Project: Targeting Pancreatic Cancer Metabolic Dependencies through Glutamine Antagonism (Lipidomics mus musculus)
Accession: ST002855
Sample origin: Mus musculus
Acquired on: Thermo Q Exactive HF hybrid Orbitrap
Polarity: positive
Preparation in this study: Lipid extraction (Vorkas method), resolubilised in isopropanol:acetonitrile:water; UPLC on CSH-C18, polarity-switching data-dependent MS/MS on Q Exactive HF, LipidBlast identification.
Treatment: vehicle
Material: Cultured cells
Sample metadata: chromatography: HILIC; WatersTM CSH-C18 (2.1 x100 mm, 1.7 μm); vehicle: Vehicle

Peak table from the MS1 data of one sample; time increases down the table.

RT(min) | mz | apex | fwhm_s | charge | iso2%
13.67 | 546.3999 | 1.9e4 | 48 | - | -
13.67 | 569.3842 | 1.8e4 | 12 | - | -
13.67 | 976.6495 | 1.4e4 | 11 | - | -
13.69 | 856.5821 | 1.4e5 | 5 | - | -
13.69 | 678.5440 | 6.9e4 | 7 | 1 | -
13.69 | 563.5395 | 6.6e4 | 8 | 1 | -
13.69 | 661.5168 | 5.3e4 | 9 | 1 | -
13.69 | 360.3103 | 3.5e4 | 16 | - | -
13.69 | 353.2659 | 3.5e4 | 29 | - | -
13.69 | 605.4554 | 2.7e4 | 21 | - | -
13.69 | 388.3417 | 2.5e4 | 37 | - | -
13.69 | 738.5425 | 2.4e4 | 7 | - | -
13.69 | 474.2678 | 2.3e4 | 32 | - | -
13.69 | 497.4560 | 2.0e4 | 8 | - | -
13.69 | 358.2431 | 1.9e4 | 15 | - | -
13.69 | 556.5297 | 1.8e4 | 30 | - | -
13.69 | 383.2635 | 1.7e4 | 15 | - | -
13.69 | 705.4807 | 1.6e4 | 8 | - | -
13.69 | 452.3940 | 1.5e4 | 7 | - | -
13.71 | 806.5667 | 1.6e5 | 5 | 1 | 20
13.71 | 860.6161 | 1.4e5 | 5 | 1 | -
13.71 | 683.4982 | 3.6e4 | 8 | - | -
13.71 | 898.5881 | 2.9e4 | 9 | - | -
13.71 | 376.2090 | 2.6e4 | 37 | - | -
13.71 | 498.4877 | 1.9e4 | 19 | - | -
13.74 | 754.5380 | 1.6e5 | 6 | - | -
13.74 | 768.5536 | 1.6e5 | 7 | - | -
13.74 | 913.5774 | 1.6e5 | 6 | 1 | -
13.74 | 631.5660 | 1.5e5 | 6 | 1 | 13
13.74 | 794.5067 | 1.5e5 | 7 | 1 | -
13.74 | 798.5991 | 1.4e5 | 23 | 1 | 14
13.74 | 716.5593 | 1.4e5 | 6 | 1 | -
13.74 | 851.5492 | 9.5e4 | 7 | - | -
13.74 | 891.5952 | 9.3e4 | 6 | - | -
13.74 | 393.2970 | 9.0e4 | 59 | - | -
13.74 | 935.5597 | 6.1e4 | 7 | 1 | -
13.74 | 782.5455 | 5.0e4 | 7 | - | -
13.74 | 879.4854 | 3.7e4 | 9 | - | -
13.74 | 441.2971 | 3.5e4 | 60 | - | -
13.74 | 450.3573 | 1.6e4 | 13 | - | -
13.74 | 420.2954 | 1.5e4 | 36 | - | -
13.74 | 540.1417 | 1.5e4 | 12 | - | -
13.74 | 369.2381 | 1.4e4 | 21 | - | -
13.76 | 537.8787 | 1.8e5 | 5 | - | -
13.76 | 742.5749 | 1.2e5 | 7 | 1 | -
13.76 | 858.5974 | 5.5e4 | 5 | - | -
13.76 | 752.5203 | 5.4e4 | 7 | 1 | -
13.76 | 381.2971 | 4.7e4 | 18 | - | -
13.76 | 838.6224 | 4.6e4 | 5 | - | -
13.76 | 533.8842 | 4.2e4 | 10 | - | -
13.76 | 554.3928 | 4.1e4 | 45 | - | -
13.76 | 451.4118 | 3.2e4 | 77 | - | -
13.76 | 462.3422 | 1.5e4 | 18 | - | -
13.76 | 548.4668 | 1.4e4 | 7 | - | -
13.78 | 806.6058 | 7.2e4 | 5 | 1 | 26
13.78 | 838.5552 | 5.5e4 | 14 | 1 | -
13.78 | 917.5604 | 4.2e4 | 5 | - | -
13.78 | 537.3797 | 2.1e4 | 22 | - | -
13.78 | 407.2101 | 2.0e4 | 16 | - | -
13.78 | 575.4780 | 1.7e4 | 11 | - | -
13.78 | 361.2345 | 1.5e4 | 13 | - | -
13.80 | 372.3185 | 1.2e5 | 66 | - | -
13.80 | 547.4014 | 1.5e4 | 14 | - | -
13.83 | 413.2659 | 1.1e5 | 94 | - | -
13.83 | 614.4085 | 6.5e4 | 80 | - | -
13.83 | 528.4984 | 1.8e4 | 16 | - | -
13.86 | 1486.1184 | 1.6e5 | 9 | - | -
13.86 | 561.4484 | 1.4e5 | 6 | - | -
13.86 | 505.3996 | 1.0e5 | 84 | - | -
13.86 | 521.4560 | 8.7e4 | 8 | - | -
13.86 | 429.4298 | 7.6e4 | 24 | - | -
13.86 | 477.3684 | 6.2e4 | 60 | 1 | -
13.86 | 538.1444 | 6.0e4 | 48 | 1 | -
13.86 | 429.3683 | 5.8e4 | 24 | - | -
13.86 | 445.1195 | 5.2e4 | 17 | - | -
13.86 | 533.4140 | 3.3e4 | 58 | - | -
13.86 | 434.3109 | 3.2e4 | 51 | - | -
13.86 | 416.3730 | 3.2e4 | 63 | - | -
13.86 | 686.4482 | 3.0e4 | 44 | - | -
13.86 | 438.3786 | 2.8e4 | 51 | - | -
13.86 | 490.4098 | 2.8e4 | 41 | - | -
13.86 | 479.3922 | 2.6e4 | 49 | - | -
13.89 | 864.5687 | 1.5e5 | 9 | 1 | -
13.89 | 834.2189 | 1.4e5 | 8 | 1 | 44
13.89 | 840.5251 | 1.1e5 | 9 | - | -
13.89 | 461.3578 | 7.7e4 | 75 | - | -
13.89 | 435.3676 | 5.2e4 | 46 | - | -
13.89 | 350.2538 | 5.2e4 | 71 | - | -
13.89 | 424.2672 | 4.8e4 | 30 | - | -
13.89 | 393.2902 | 3.3e4 | 34 | - | -
13.89 | 780.6337 | 3.1e4 | 16 | - | -
13.89 | 430.3887 | 2.1e4 | 28 | - | -
13.89 | 373.0977 | 2.0e4 | 28 | - | -
13.93 | 757.6210 | 2.0e5 | 12 | 1 | -
13.93 | 795.5733 | 1.8e5 | 9 | 2 | -
13.93 | 550.9111 | 1.4e5 | 339 | 1 | -
13.93 | 651.2101 | 1.3e5 | 9 | 1 | -
13.93 | 355.0693 | 9.6e4 | 16 | - | -
13.93 | 421.3351 | 8.6e4 | 356 | - | -
13.93 | 403.3050 | 5.9e4 | 59 | - | -
